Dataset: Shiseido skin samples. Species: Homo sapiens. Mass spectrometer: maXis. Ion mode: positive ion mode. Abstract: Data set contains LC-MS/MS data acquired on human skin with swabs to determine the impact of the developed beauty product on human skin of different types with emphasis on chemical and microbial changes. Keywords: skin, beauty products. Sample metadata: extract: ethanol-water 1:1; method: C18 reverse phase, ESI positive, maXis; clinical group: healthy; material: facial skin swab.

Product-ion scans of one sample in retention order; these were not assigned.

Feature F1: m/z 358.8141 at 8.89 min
190.902	100
209.088	38
237.049	10
243.063	33
283.272	61
298.133	44
313.203	8
315.747	12
327.156	40
357.154	31
357.228	37
357.291	22

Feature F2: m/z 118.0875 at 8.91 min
100.566	3
118.086	100

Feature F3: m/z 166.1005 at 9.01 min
124.086	44
125.071	23
125.088	25
166.102	100

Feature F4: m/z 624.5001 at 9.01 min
111.119	30
221.145	20
227.201	25
266.280	23
283.175	27
291.934	21
292.870	31
317.205	20
328.343	29
449.355	29
470.864	21
477.975	27
479.259	20
610.370	21
616.007	25
622.037	95
622.517	28
624.494	100

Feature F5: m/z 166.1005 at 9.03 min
124.083	5
166.100	100

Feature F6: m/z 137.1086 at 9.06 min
135.974	80
136.022	39
136.060	100
136.085	90
137.081	97
137.105	56

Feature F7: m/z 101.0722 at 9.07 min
101.073	100
101.125	6
101.237	3

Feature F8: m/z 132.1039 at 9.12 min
86.096	100

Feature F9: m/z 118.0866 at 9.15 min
100.037	15
118.086	100

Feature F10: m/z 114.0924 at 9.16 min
113.073	10
114.091	100
114.126	13

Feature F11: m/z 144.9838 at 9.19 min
103.956	22
121.969	23
122.064	3
123.967	46
144.981	100

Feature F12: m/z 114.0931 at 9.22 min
114.031	14
114.064	18
114.093	100
114.111	40

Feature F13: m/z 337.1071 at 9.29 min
167.072	16
168.917	4
238.220	12
282.140	18
292.961	17
321.269	15
335.160	17
337.102	100

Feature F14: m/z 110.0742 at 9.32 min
106.014	26
110.071	100

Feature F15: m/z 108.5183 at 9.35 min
107.966	100
108.086	78

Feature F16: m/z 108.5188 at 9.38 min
99.512	100

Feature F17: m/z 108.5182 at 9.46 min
103.455	100

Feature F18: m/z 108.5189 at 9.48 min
108.520	100

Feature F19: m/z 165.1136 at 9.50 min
80.952	18
125.108	9
137.085	17
165.110	100

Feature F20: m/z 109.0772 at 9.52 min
108.083	21
108.105	3
109.077	100
109.097	19
109.143	9

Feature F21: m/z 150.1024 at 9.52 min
110.069	25
150.103	100

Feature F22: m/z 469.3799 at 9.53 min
144.076	8
171.994	5
287.171	12
302.945	5
308.109	7
316.108	4
451.377	5
466.356	6
467.377	5
469.380	100

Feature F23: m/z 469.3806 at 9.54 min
129.978	11
145.121	10
158.962	8
173.150	10
175.137	10
187.145	10
216.920	6
243.943	10
264.955	9
287.173	20
288.174	12
400.058	8
420.797	8
453.283	9
466.417	6
467.217	8
467.263	12
469.382	100

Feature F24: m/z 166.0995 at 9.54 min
107.096	3
124.085	36
147.089	14
150.069	13
166.102	100

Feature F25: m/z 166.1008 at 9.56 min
83.066	44
120.083	63
124.088	100
125.083	84
149.095	57

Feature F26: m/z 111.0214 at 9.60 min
110.073	100
111.053	26
111.077	25
111.091	43

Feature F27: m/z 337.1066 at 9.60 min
97.098	11
158.960	17
245.154	16
275.160	10
291.270	6
311.127	11
319.279	9
321.103	6
335.190	15
335.245	11
335.295	11
335.326	4
337.106	100

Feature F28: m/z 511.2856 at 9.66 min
135.121	6
142.938	100
144.935	7
160.951	18
208.135	4
216.925	8
240.906	4
255.250	4
277.119	4
291.186	3
303.152	3
344.951	3
449.300	5
475.237	4
476.966	3
508.360	3
509.504	7
511.290	16

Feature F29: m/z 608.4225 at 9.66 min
90.979	23
140.074	20
158.987	28
164.907	20
200.911	18
226.866	20
287.260	26
293.059	18
301.914	20
308.120	26
309.326	24
312.986	22
414.978	19
448.343	22
513.394	23
564.984	17
604.936	17
608.414	100

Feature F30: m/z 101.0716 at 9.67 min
93.275	3
101.071	100

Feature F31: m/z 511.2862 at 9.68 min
142.939	100
143.939	2
160.948	15
162.955	3
182.060	2
183.961	2
216.922	3
254.239	3
254.262	3
271.272	2
282.304	2
283.120	2
342.886	2
344.801	3
449.208	2
455.290	3
509.519	3
511.284	16

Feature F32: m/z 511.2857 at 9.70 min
142.938	100
144.930	5
160.950	9
162.950	2
254.247	3
271.272	2
282.290	4
283.279	4
509.502	14
511.281	35

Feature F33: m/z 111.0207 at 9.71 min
110.070	49
111.092	100

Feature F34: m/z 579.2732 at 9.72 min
135.117	7
145.088	7
164.919	100
165.930	9
166.916	25
210.924	9
211.927	6
212.921	7
240.963	5
244.077	5
246.999	8
251.159	7
299.308	6
339.142	6
368.320	6
369.370	5
378.793	5
412.878	9

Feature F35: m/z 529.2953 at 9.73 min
142.938	100
158.911	14
159.970	12
160.947	21
176.944	11
178.146	11
190.898	11
208.916	18
208.952	11
244.844	11
258.889	13
286.994	21
295.947	11
390.028	10
511.286	32
512.286	17
514.272	10
527.263	19

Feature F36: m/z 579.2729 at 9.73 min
142.937	15
164.921	100
182.924	7
206.115	10
210.927	8
210.980	10
211.927	6
212.919	6
212.939	8
228.929	9
231.938	9
244.107	7
264.174	11
280.262	7
283.266	8
508.139	7
511.284	7
579.278	14

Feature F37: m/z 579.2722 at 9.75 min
129.987	13
142.940	15
144.935	6
164.923	100
166.917	15
195.122	7
210.932	14
226.949	6
249.186	11
269.105	6
297.241	6
309.276	6
342.333	7
369.344	12
388.942	8
512.325	7
523.361	8
579.273	7

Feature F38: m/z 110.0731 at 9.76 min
109.076	26
110.073	100
110.096	33

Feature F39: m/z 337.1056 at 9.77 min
125.080	22
291.189	16
294.008	11
335.157	16
337.108	100

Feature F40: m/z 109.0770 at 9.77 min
106.062	7
109.076	100

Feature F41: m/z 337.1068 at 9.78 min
101.061	16
107.075	24
132.990	14
140.902	12
169.972	14
211.083	10
268.862	11
335.176	16
335.251	8
335.280	11
337.105	100

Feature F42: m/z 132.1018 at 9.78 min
91.503	27
99.509	13
115.964	22
117.977	18
132.104	100

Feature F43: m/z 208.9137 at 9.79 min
104.998	12
149.017	61
151.087	65
163.098	69
164.115	83
170.964	100
191.119	68

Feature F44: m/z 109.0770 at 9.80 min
109.077	100
109.130	10

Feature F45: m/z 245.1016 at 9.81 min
107.968	13
124.088	20
199.089	15
200.958	16
229.111	12
245.100	100

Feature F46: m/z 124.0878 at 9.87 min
123.068	1
123.091	11
123.962	1
124.015	1
124.040	3
124.088	100
124.151	1

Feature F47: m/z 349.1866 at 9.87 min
158.965	10
188.082	6
222.967	9
235.055	11
268.130	7
284.817	8
347.138	11
349.187	100

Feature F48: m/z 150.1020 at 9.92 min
133.073	10
150.104	100

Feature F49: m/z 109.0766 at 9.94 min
93.046	25
109.076	100

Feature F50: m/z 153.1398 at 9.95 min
111.066	16
112.075	13
135.068	12
135.090	5
153.141	100

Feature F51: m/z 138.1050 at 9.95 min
99.083	10
138.103	100

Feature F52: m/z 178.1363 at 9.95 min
108.045	100
120.083	63
121.078	62
124.085	72
125.087	93
137.094	8
162.090	62

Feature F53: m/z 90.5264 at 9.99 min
74.939	5
79.019	46
87.004	8
88.023	100

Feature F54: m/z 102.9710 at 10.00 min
84.960	100
85.010	2
88.022	22
89.037	4
97.030	26
100.010	3
102.970	17
